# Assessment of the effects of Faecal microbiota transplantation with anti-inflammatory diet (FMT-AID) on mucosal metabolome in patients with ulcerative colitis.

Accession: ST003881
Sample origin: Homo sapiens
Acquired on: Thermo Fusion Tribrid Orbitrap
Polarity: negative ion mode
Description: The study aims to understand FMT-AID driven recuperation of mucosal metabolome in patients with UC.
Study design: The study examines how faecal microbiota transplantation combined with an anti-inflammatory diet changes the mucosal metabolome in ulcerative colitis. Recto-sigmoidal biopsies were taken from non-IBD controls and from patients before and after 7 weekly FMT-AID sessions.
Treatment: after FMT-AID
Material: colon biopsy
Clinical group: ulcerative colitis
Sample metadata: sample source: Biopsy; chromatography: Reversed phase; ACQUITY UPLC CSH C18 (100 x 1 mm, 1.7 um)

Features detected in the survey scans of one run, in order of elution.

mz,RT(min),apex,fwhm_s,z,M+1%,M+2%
309.280,11.47,8.1e3,11,-,-,-
468.310,11.50,6.0e4,9,-,-,-
419.302,11.50,5.7e4,11,-,-,-
436.302,11.50,4.9e4,11,1,34,-
436.383,11.50,3.3e4,7,-,-,-
436.307,11.50,2.3e4,11,-,-,-
436.256,11.50,1.7e4,39,-,-,-
412.286,11.50,1.2e4,28,-,-,-
183.012,11.50,9.5e3,68,-,-,-
100.935,11.50,9.1e3,11,-,-,-
125.035,11.50,9.0e3,16,-,-,-
267.155,11.50,7.3e3,25,-,-,-
367.244,11.53,3.3e4,11,-,-,-
400.343,11.53,2.7e4,9,-,-,-
439.283,11.53,1.3e4,7,-,-,-
140.035,11.53,7.1e3,28,-,-,-
365.247,11.56,9.2e4,11,-,-,-
277.217,11.56,5.0e4,11,-,-,-
764.524,11.56,4.4e4,30,1,46,-
392.208,11.56,2.7e4,48,-,-,-
738.508,11.56,1.4e4,28,-,-,-
833.612,11.56,1.3e4,23,-,-,-
142.929,11.56,8.7e3,21,-,-,-
520.378,11.56,8.7e3,11,-,-,-
722.514,11.59,9.4e4,32,-,-,-
830.593,11.59,7.2e4,36,1,51,-
854.593,11.59,6.6e4,34,1,50,15
323.169,11.59,4.2e4,132,1,22,-
353.216,11.59,3.5e4,69,-,-,-
325.174,11.59,2.8e4,59,-,-,-
265.157,11.59,2.6e4,37,-,-,-
359.190,11.59,2.2e4,126,-,-,-
450.271,11.59,1.7e4,60,-,-,-
526.306,11.59,1.4e4,66,-,-,-
402.250,11.59,1.3e4,96,-,-,-
77.792,11.59,9.3e3,85,-,-,-
124.040,11.59,8.1e3,23,-,-,-
81.296,11.59,8.1e3,57,-,-,-
371.190,11.59,7.3e3,20,-,-,-
311.159,11.62,3.1e4,21,-,-,-
740.524,11.62,2.8e4,34,-,-,-
311.180,11.62,2.6e4,52,-,-,-
325.175,11.62,2.6e4,37,-,-,-
550.352,11.62,2.3e4,12,-,-,-
311.108,11.62,2.2e4,23,-,-,-
325.119,11.62,1.8e4,23,-,-,-
666.441,11.62,1.7e4,44,-,-,-
342.199,11.62,1.6e4,126,-,-,-
499.310,11.62,1.6e4,78,-,-,-
339.212,11.62,1.2e4,18,-,-,-
193.992,11.62,9.7e3,46,-,-,-
482.303,11.62,8.9e3,12,-,-,-
157.087,11.62,8.8e3,16,-,-,-
568.362,11.65,8.3e4,11,1,27,-
580.362,11.65,2.6e4,11,-,-,-
462.189,11.65,1.6e4,7,-,-,-
297.163,11.65,1.2e4,20,-,-,-
311.186,11.65,9.1e3,32,-,-,-
173.540,11.68,3.7e4,23,-,-,-
562.224,11.68,3.3e4,9,-,-,-
523.287,11.68,2.1e4,55,-,-,-
497.295,11.68,2.0e4,130,-,-,-
776.543,11.68,1.7e4,28,-,-,-
467.278,11.68,1.4e4,20,-,-,-
353.179,11.68,9.5e3,41,-,-,-
541.321,11.68,9.3e3,18,-,-,-
399.185,11.68,8.6e3,25,-,-,-
580.495,11.71,7.1e4,21,1,38,-
453.232,11.71,5.2e4,57,-,-,-
556.331,11.71,4.6e4,53,-,-,-
492.310,11.71,4.3e4,12,1,24,-
723.517,11.71,4.1e4,30,-,-,-
666.060,11.71,3.4e4,43,-,-,-
592.257,11.71,3.1e4,14,-,-,-
462.319,11.71,2.9e4,9,-,-,-
325.199,11.71,2.0e4,21,-,-,-
597.485,11.71,1.2e4,30,-,-,-
441.253,11.71,1.1e4,39,-,-,-
353.143,11.74,3.8e4,12,-,-,-
472.246,11.74,3.4e4,46,-,-,-
570.466,11.74,2.4e4,23,1,43,-
537.326,11.74,2.4e4,36,-,-,-
494.325,11.74,2.2e4,11,-,-,-
584.526,11.74,2.0e4,23,-,-,-
741.528,11.74,1.3e4,91,-,-,-
401.148,11.74,1.3e4,11,-,-,-
499.293,11.74,1.2e4,52,-,-,-
321.211,11.74,1.1e4,96,-,-,-
412.192,11.77,3.4e4,12,-,-,-
353.306,11.77,2.3e4,14,-,-,-
312.973,11.77,1.5e4,64,-,-,-
548.298,11.77,1.4e4,12,-,-,-
429.195,11.80,7.4e4,16,1,24,-
311.160,11.80,2.2e4,7,-,-,-
506.325,11.80,2.1e4,20,-,-,-
253.217,11.80,1.9e4,12,-,-,-
325.175,11.80,1.7e4,11,-,-,-
311.229,11.80,1.5e4,21,-,-,-
393.241,11.80,1.4e4,16,-,-,-
307.159,11.80,1.2e4,46,-,-,-
325.248,11.80,1.1e4,21,-,-,-
324.883,11.83,1.9e4,32,-,-,-
100.945,11.83,1.8e4,44,-,-,-
667.063,11.83,1.5e4,126,-,-,-
434.872,11.83,1.5e4,25,-,-,-
174.960,11.83,1.4e4,60,-,-,-
544.268,11.83,1.3e4,20,-,-,-
174.982,11.83,1.2e4,53,-,-,-
196.922,11.83,1.2e4,37,-,-,-
379.156,11.86,1.0e5,32,1,19,-
571.289,11.86,8.1e4,36,-,-,-
259.028,11.86,5.6e4,28,-,-,-
407.188,11.86,2.8e4,28,-,-,-
496.268,11.86,2.6e4,59,1,32,-
333.135,11.86,2.5e4,36,-,-,-
441.127,11.86,2.5e4,27,-,-,-
455.142,11.86,2.3e4,23,-,-,-
102.938,11.86,1.9e4,44,-,-,-
419.240,11.86,1.8e4,16,-,-,-
100.922,11.86,1.7e4,53,-,-,-
454.235,11.86,1.7e4,48,-,-,-
115.907,11.86,1.5e4,57,-,-,-
172.991,11.86,1.5e4,57,-,-,-
551.305,11.86,1.3e4,25,-,-,-
156.996,11.86,1.2e4,46,-,-,-
427.111,11.86,1.0e4,14,-,-,-
438.271,11.86,8.2e3,14,-,-,-
493.224,11.86,7.3e3,11,-,-,-
372.902,11.89,9.9e4,43,-,-,-
522.284,11.89,8.6e4,137,-,-,-
464.315,11.89,8.0e4,14,1,26,-
194.924,11.89,7.7e4,43,-,-,-
393.172,11.89,7.6e4,32,1,19,-
322.887,11.89,5.5e4,30,-,-,-
226.966,11.89,2.3e4,50,-,-,-
302.634,11.89,2.2e4,23,-,-,-
328.162,11.89,2.1e4,27,-,-,-
515.305,11.89,1.7e4,48,-,-,-
447.144,11.89,1.4e4,27,-,-,-
288.937,11.89,1.3e4,41,-,-,-
257.919,11.89,1.3e4,59,-,-,-
601.326,11.89,1.3e4,21,-,-,-
618.378,11.89,1.1e4,9,-,-,-
392.870,11.89,1.1e4,28,-,-,-
174.930,11.89,1.1e4,73,-,-,-
308.907,11.89,8.9e3,18,-,-,-
469.158,11.89,8.4e3,14,-,-,-
117.919,11.91,6.8e4,55,-,-,-
229.054,11.91,6.2e4,27,-,-,-
148.919,11.91,4.7e4,39,-,-,-
102.933,11.91,3.7e4,36,-,-,-
365.141,11.91,3.4e4,34,-,-,-
148.939,11.91,2.2e4,46,-,-,-
367.159,11.91,1.7e4,30,-,-,-
130.960,11.91,1.7e4,39,-,-,-
104.929,11.91,1.4e4,41,-,-,-
564.331,11.91,1.3e4,21,-,-,-
218.963,11.91,1.2e4,27,-,-,-
596.293,11.91,1.1e4,41,-,-,-
509.114,11.91,1.0e4,12,-,-,-
415.216,11.91,9.7e3,20,-,-,-
244.948,11.91,8.4e3,43,-,-,-
279.233,11.91,8.3e3,16,-,-,-
150.934,11.91,8.2e3,23,-,-,-
207.012,11.94,3.8e4,50,-,-,-
208.922,11.94,1.3e4,37,-,-,-
246.937,11.94,1.3e4,66,-,-,-
172.958,11.94,1.2e4,34,-,-,-
213.964,11.94,1.1e4,14,-,-,-
278.875,11.94,8.7e3,11,-,-,-
198.923,11.97,9.9e4,14,-,-,-
154.933,11.97,8.5e4,12,-,-,-
102.932,11.97,7.2e4,52,-,-,-
260.916,11.97,5.9e4,39,-,-,-
188.894,11.97,4.9e4,11,-,-,-
190.891,11.97,4.8e4,12,-,-,-
110.943,11.97,3.9e4,12,-,-,-
144.904,11.97,3.6e4,12,-,-,-
194.906,11.97,3.5e4,14,-,-,-
146.901,11.97,3.4e4,11,-,-,-
328.881,11.97,2.9e4,12,-,-,-
390.874,11.97,2.9e4,34,-,-,-
258.878,11.97,2.5e4,12,-,-,-
256.881,11.97,2.5e4,12,-,-,-
112.940,11.97,2.1e4,11,-,-,-
130.927,11.97,1.8e4,52,-,-,-
159.947,11.97,1.6e4,23,-,-,-
140.868,11.97,1.4e4,11,-,-,-
197.009,11.97,1.3e4,107,-,-,-
178.865,12.00,9.9e4,12,-,-,-
136.872,12.00,8.4e4,12,-,-,-
134.875,12.00,6.6e4,12,-,-,-
266.910,12.00,5.7e4,14,-,-,-
200.920,12.00,5.5e4,14,-,-,-
156.930,12.00,5.2e4,12,-,-,-
182.859,12.00,4.1e4,11,-,-,-
202.918,12.00,3.7e4,14,-,-,-
166.994,12.00,3.5e4,30,-,-,-
158.928,12.00,3.3e4,12,-,-,-
138.869,12.00,2.9e4,11,-,-,-
268.907,12.00,2.6e4,14,-,-,-
182.861,12.00,2.5e4,14,-,-,-
138.871,12.00,2.4e4,12,-,-,-
334.898,12.00,2.3e4,12,-,-,-
184.858,12.00,2.3e4,11,-,-,-
270.906,12.00,2.3e4,12,-,-,-
115.923,12.00,1.9e4,34,-,-,-
402.885,12.00,1.9e4,11,-,-,-
458.862,12.00,1.8e4,36,-,-,-
330.878,12.00,1.7e4,12,-,-,-
192.890,12.00,1.5e4,11,-,-,-
336.895,12.00,1.5e4,11,-,-,-
134.922,12.00,1.5e4,44,-,-,-
502.860,12.00,1.4e4,36,-,-,-
114.939,12.00,1.3e4,11,-,-,-
216.977,12.00,1.2e4,20,-,-,-
148.900,12.00,1.2e4,7,-,-,-
396.868,12.00,1.2e4,9,-,-,-
398.887,12.00,1.1e4,27,-,-,-
324.869,12.00,1.1e4,7,-,-,-
414.890,12.00,1.1e4,28,-,-,-
83.931,12.00,1.0e4,41,-,-,-
318.852,12.00,9.2e3,7,-,-,-
404.882,12.00,8.9e3,7,-,-,-
168.030,12.00,8.3e3,39,-,-,-
168.836,12.03,1.1e5,20,-,-,-
244.972,12.03,6.0e4,21,-,-,-
133.923,12.03,5.8e4,46,-,-,-
328.904,12.03,4.0e4,37,-,-,-
130.929,12.03,2.6e4,46,-,-,-
262.912,12.03,2.1e4,46,-,-,-
174.827,12.03,1.8e4,18,-,-,-
176.826,12.03,1.3e4,16,-,-,-
326.866,12.03,9.7e3,7,-,-,-
154.974,12.06,6.6e4,34,-,-,-
174.829,12.06,3.8e4,16,-,-,-
260.902,12.06,3.7e4,43,-,-,-
145.923,12.06,3.3e4,75,-,-,-
160.977,12.06,2.4e4,52,-,-,-
130.941,12.06,2.0e4,27,-,-,-
112.051,12.06,1.9e4,201,-,-,-
330.899,12.06,1.6e4,32,-,-,-
323.125,12.06,1.6e4,23,-,-,-
100.945,12.06,1.4e4,18,-,-,-
130.961,12.06,1.2e4,30,-,-,-
295.609,12.06,1.2e4,12,-,-,-
218.972,12.06,1.2e4,18,-,-,-
117.936,12.06,9.8e3,32,-,-,-
396.877,12.06,9.8e3,25,-,-,-
181.977,12.06,8.9e3,25,-,-,-
169.014,12.06,8.0e3,32,-,-,-
460.857,12.06,7.2e3,20,-,-,-
246.075,12.09,5.9e4,25,2,25,-
198.932,12.09,5.4e4,37,-,-,-
508.877,12.09,4.0e4,39,-,-,-
315.127,12.09,3.4e4,20,-,-,-
396.891,12.09,2.4e4,32,-,-,-
238.078,12.09,2.1e4,28,-,-,-
136.894,12.09,1.7e4,39,-,-,-
311.935,12.09,1.7e4,43,-,-,-
506.197,12.09,1.6e4,11,-,-,-
266.053,12.09,1.3e4,21,-,-,-
231.553,12.09,1.1e4,30,-,-,-
526.849,12.09,1.1e4,28,-,-,-
126.979,12.09,1.1e4,25,-,-,-
184.950,12.09,9.0e3,41,-,-,-
446.906,12.12,5.2e4,39,-,-,-
270.971,12.12,3.7e4,21,-,-,-
242.976,12.12,3.1e4,25,-,-,-
287.612,12.12,2.5e4,27,-,-,-
204.957,12.12,2.2e4,36,-,-,-
294.954,12.12,2.2e4,27,-,-,-
130.941,12.12,1.6e4,41,-,-,-
182.900,12.12,1.4e4,50,-,-,-
316.135,12.12,1.2e4,18,-,-,-
246.062,12.12,1.1e4,28,-,-,-
379.922,12.12,1.1e4,27,-,-,-
498.848,12.12,9.7e3,34,-,-,-
440.889,12.15,5.8e4,44,-,-,-
185.038,12.15,3.7e4,25,-,-,-
224.062,12.15,2.3e4,25,-,-,-
328.890,12.15,2.1e4,37,-,-,-
266.919,12.15,1.7e4,27,-,-,-
115.923,12.15,1.4e4,48,-,-,-
320.953,12.15,1.4e4,23,-,-,-
430.860,12.15,1.3e4,41,-,-,-
327.921,12.15,1.3e4,37,-,-,-
299.919,12.15,1.1e4,57,-,-,-
247.065,12.15,1.1e4,27,-,-,-
164.998,12.15,1.0e4,14,-,-,-
130.948,12.15,9.7e3,21,-,-,-
136.932,12.15,8.8e3,71,-,-,-
162.934,12.15,8.3e3,27,-,-,-
456.862,12.15,7.8e3,12,-,-,-
462.880,12.15,7.2e3,18,-,-,-
140.986,12.18,9.4e4,59,-,-,-
202.997,12.18,9.1e4,30,2,17,-
232.915,12.18,6.4e4,78,-,-,-
231.052,12.18,5.9e4,25,-,-,-
300.902,12.18,4.2e4,73,-,-,-
384.936,12.18,3.0e4,41,-,-,-
576.864,12.18,2.3e4,37,-,-,-
233.057,12.18,2.2e4,28,-,-,-
284.878,12.18,1.9e4,27,-,-,-
294.885,12.18,1.9e4,59,-,-,-
130.947,12.18,1.7e4,30,-,-,-
240.075,12.18,1.7e4,25,-,-,-
248.073,12.18,1.4e4,21,-,-,-
202.961,12.18,1.4e4,30,-,-,-
362.873,12.18,1.2e4,52,-,-,-
222.948,12.18,1.2e4,55,-,-,-
233.067,12.18,1.2e4,25,-,-,-
245.565,12.18,1.1e4,20,-,-,-
254.054,12.18,1.1e4,30,-,-,-
395.909,12.18,1.1e4,25,-,-,-
250.888,12.18,9.7e3,41,-,-,-
264.935,12.18,8.1e3,14,-,-,-
336.856,12.18,8.1e3,93,-,-,-
420.907,12.18,7.4e3,18,-,-,-
152.978,12.21,8.4e4,50,-,-,-
192.993,12.21,5.4e4,27,-,-,-
266.036,12.21,4.7e4,28,2,32,-
514.893,12.21,3.2e4,37,-,-,-
234.912,12.21,2.2e4,66,-,-,-
258.021,12.21,1.7e4,27,-,-,-
452.923,12.21,1.7e4,46,-,-,-
188.903,12.21,1.7e4,34,-,-,-
370.887,12.21,1.3e4,39,-,-,-
570.847,12.21,1.2e4,39,-,-,-
262.070,12.21,1.1e4,21,-,-,-
318.875,12.21,9.3e3,27,-,-,-
197.963,12.21,8.5e3,14,-,-,-
159.979,12.21,6.5e3,18,-,-,-
267.044,12.24,6.1e4,25,2,22,-
238.932,12.24,3.5e4,64,-,-,-
368.890,12.24,3.5e4,48,-,-,-
306.919,12.24,2.7e4,57,-,-,-
150.983,12.24,2.6e4,39,-,-,-
266.018,12.24,2.3e4,25,-,-,-
142.929,12.24,1.6e4,50,-,-,-
259.010,12.24,1.2e4,18,-,-,-
442.894,12.24,1.2e4,28,-,-,-
216.922,12.24,1.1e4,32,-,-,-
644.852,12.24,9.9e3,30,-,-,-
114.056,12.24,7.9e3,73,-,-,-
130.957,12.24,7.8e3,27,-,-,-
280.938,12.27,1.6e4,36,-,-,-
582.881,12.27,1.3e4,64,-,-,-
236.026,12.27,1.1e4,20,-,-,-
251.031,12.27,1.1e4,23,-,-,-
296.890,12.27,8.9e3,28,-,-,-
295.228,12.27,7.9e3,14,-,-,-
181.917,12.27,6.9e3,12,-,-,-
215.922,12.30,9.1e4,30,-,-,-
228.960,12.30,3.6e4,41,-,-,-
358.861,12.30,7.6e3,23,-,-,-
298.943,12.30,7.5e3,18,-,-,-
185.911,12.33,2.3e4,32,-,-,-
322.114,12.33,2.2e4,84,-,-,-
207.968,12.33,2.2e4,41,-,-,-
306.938,12.33,2.2e4,36,-,-,-
436.877,12.33,1.9e4,43,-,-,-
253.919,12.33,1.6e4,50,-,-,-
374.907,12.33,1.6e4,48,-,-,-
302.899,12.33,1.6e4,68,-,-,-
504.865,12.33,1.3e4,52,-,-,-
339.878,12.33,1.1e4,30,-,-,-
131.951,12.33,1.1e4,57,-,-,-
178.963,12.33,9.3e3,28,-,-,-
314.055,12.33,9.1e3,48,-,-,-
243.890,12.33,8.6e3,41,-,-,-
308.916,12.33,8.5e3,62,-,-,-
331.846,12.33,8.1e3,30,-,-,-
351.905,12.36,1.4e4,50,-,-,-
116.931,12.36,1.2e4,16,-,-,-
185.916,12.36,6.9e3,21,-,-,-
91.013,12.39,4.1e4,16,-,-,-
233.861,12.39,1.5e4,44,-,-,-
346.056,12.39,1.2e4,62,-,-,-
173.540,12.39,1.1e4,20,-,-,-
257.007,12.39,8.5e3,57,-,-,-
566.835,12.39,6.8e3,21,-,-,-
232.932,12.39,6.4e3,21,-,-,-
121.944,12.42,2.6e4,75,-,-,-
323.029,12.42,1.2e4,60,-,-,-
94.981,12.42,8.6e3,14,-,-,-
174.926,12.42,8.2e3,28,-,-,-
281.249,12.42,6.0e3,9,-,-,-
94.925,12.45,1.7e4,60,-,-,-
240.929,12.45,1.3e4,57,-,-,-
329.849,12.45,1.2e4,34,-,-,-
299.924,12.45,1.1e4,52,-,-,-
211.098,12.45,6.5e3,14,-,-,-
203.886,12.48,1.9e4,48,-,-,-
271.929,12.48,1.6e4,55,-,-,-
195.953,12.48,1.1e4,39,-,-,-
240.081,12.48,8.8e3,80,-,-,-
177.903,12.48,7.5e3,27,-,-,-
166.975,12.48,7.3e3,41,-,-,-
222.985,12.48,6.6e3,28,-,-,-
